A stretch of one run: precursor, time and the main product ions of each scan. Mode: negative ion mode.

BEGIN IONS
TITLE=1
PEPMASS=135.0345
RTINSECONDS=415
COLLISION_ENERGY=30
77.225 99
99.130 85
106.017 100
122.174 93
END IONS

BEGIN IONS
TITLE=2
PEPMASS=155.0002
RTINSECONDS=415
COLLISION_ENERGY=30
72.992 100
83.811 22
85.174 22
93.457 24
127.040 20
END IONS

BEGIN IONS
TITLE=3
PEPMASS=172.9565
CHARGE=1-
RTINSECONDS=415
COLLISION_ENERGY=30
76.968 2
154.915 1
154.946 100
172.956 20
END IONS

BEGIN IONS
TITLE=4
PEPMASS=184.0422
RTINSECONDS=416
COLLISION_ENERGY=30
76.968 2
94.979 3
166.031 9
182.027 2
184.042 100
END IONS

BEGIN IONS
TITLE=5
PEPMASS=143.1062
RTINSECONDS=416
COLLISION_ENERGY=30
71.977 51
88.889 51
121.164 49
143.107 100
END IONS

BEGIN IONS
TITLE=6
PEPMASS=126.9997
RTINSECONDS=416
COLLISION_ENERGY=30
70.103 85
77.905 100
END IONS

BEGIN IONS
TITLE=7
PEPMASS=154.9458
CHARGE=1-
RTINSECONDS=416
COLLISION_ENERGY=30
72.991 6
122.183 1
151.218 1
151.287 1
154.946 100
END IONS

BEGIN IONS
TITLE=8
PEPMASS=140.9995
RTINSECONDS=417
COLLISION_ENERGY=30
75.915 95
79.366 100
81.364 83
108.409 83
END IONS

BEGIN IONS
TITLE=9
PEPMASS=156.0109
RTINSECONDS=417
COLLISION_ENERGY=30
78.972 4
79.980 2
92.049 52
156.011 100
END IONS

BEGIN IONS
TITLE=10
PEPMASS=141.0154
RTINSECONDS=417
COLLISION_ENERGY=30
90.626 68
103.823 85
141.019 100
END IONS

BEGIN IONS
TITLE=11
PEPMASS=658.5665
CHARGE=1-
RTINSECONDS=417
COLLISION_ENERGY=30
114.095 89
144.866 90
324.752 90
401.274 100
END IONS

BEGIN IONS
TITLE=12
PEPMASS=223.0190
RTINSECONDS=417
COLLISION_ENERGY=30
141.015 100
141.051 3
186.081 3
197.056 19
END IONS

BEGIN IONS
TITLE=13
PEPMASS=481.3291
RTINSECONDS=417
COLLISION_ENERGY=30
182.818 87
203.004 100
203.025 74
282.741 82
END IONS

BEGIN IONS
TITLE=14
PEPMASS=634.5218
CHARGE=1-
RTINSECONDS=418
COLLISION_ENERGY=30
70.048 66
78.045 61
126.917 69
203.006 100
END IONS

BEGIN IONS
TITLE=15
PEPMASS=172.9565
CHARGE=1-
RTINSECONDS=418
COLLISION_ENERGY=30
76.969 2
154.946 100
154.977 1
172.956 20
END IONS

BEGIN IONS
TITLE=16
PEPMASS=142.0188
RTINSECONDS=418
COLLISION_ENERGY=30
98.505 94
117.076 87
128.521 100
END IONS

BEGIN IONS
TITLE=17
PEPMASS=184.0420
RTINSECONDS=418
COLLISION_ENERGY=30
76.968 3
94.979 3
166.032 11
182.026 3
184.042 100
END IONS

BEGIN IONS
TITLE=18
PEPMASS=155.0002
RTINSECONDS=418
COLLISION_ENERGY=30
72.991 100
151.040 20
154.999 24
END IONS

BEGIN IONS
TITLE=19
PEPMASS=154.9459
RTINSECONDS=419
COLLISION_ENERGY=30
72.991 6
132.812 1
154.946 100
END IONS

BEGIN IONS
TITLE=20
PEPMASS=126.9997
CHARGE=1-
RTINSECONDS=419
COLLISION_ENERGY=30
92.274 100
END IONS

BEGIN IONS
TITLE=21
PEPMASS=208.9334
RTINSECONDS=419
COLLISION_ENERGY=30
70.091 9
127.000 100
137.053 10
172.955 13
203.002 16
END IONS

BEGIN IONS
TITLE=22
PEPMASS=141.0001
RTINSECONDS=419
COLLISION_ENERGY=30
70.295 83
79.471 82
96.068 100
END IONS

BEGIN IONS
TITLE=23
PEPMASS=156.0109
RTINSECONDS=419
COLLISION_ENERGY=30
74.980 1
78.972 1
79.979 3
80.013 1
92.049 48
96.963 1
156.011 100
END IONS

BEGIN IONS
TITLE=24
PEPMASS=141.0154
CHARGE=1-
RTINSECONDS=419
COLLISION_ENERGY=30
70.259 91
96.302 95
129.538 100
END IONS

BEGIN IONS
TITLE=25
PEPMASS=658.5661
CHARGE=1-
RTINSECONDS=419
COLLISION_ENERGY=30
88.877 50
200.813 100
337.895 53
388.708 53
429.927 58
551.302 56
END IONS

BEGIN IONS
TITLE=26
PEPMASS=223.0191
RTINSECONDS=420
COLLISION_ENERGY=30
99.005 7
136.094 4
141.015 100
141.052 5
221.141 3
END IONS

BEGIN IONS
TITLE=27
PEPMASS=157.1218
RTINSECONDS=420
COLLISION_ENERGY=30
75.007 10
85.077 2
93.052 6
98.938 17
101.013 2
113.095 2
113.925 76
157.122 100
END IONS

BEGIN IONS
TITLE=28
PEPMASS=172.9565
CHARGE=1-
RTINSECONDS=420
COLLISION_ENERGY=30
76.968 2
154.946 100
172.957 19
END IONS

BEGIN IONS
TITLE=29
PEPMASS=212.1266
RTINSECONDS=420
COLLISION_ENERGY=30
92.049 34
136.042 25
141.000 36
146.096 52
148.112 100
156.011 26
END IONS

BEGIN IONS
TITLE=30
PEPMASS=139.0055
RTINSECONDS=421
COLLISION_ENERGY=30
96.959 100
139.006 30
END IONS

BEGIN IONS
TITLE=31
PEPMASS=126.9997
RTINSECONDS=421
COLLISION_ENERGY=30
84.178 94
118.124 100
END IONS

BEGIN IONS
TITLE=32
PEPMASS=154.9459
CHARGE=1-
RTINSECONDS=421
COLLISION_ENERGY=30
72.991 5
154.946 100
END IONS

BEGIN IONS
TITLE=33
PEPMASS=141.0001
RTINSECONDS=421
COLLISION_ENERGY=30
71.219 97
73.514 98
80.202 97
112.595 100
END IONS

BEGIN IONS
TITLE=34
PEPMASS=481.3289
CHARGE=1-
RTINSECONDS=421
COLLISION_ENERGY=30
159.943 58
304.987 65
380.370 65
391.233 100
416.416 68
418.298 66
467.028 68
END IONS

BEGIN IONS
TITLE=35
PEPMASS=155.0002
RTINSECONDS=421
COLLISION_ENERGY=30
72.991 100
75.111 13
116.903 16
127.853 15
130.835 15
END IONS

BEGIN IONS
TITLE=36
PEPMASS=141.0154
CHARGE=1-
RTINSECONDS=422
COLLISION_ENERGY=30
71.509 100
91.891 79
100.387 77
128.906 84
138.996 80
139.322 75
END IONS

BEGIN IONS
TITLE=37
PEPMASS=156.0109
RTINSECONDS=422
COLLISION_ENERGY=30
78.972 2
79.980 2
92.049 50
119.161 1
156.011 100
END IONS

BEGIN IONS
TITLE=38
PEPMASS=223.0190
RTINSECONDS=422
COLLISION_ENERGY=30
99.005 5
116.918 3
141.016 100
218.070 3
END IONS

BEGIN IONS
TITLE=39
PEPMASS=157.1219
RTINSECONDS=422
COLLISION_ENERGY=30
72.992 4
75.007 11
89.023 3
93.053 6
96.975 3
98.937 26
113.096 4
113.925 74
157.122 100
END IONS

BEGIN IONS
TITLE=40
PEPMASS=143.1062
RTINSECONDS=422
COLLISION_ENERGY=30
93.646 43
101.265 44
137.948 45
139.483 46
143.106 100
END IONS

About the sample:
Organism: Homo sapiens
Mass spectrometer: Thermo Q Exactive Plus Orbitrap
Time: time point 20
Material: jejunum lumen supernatant
Method: CSH, negative mode
Run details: factor: Time point 20
Project: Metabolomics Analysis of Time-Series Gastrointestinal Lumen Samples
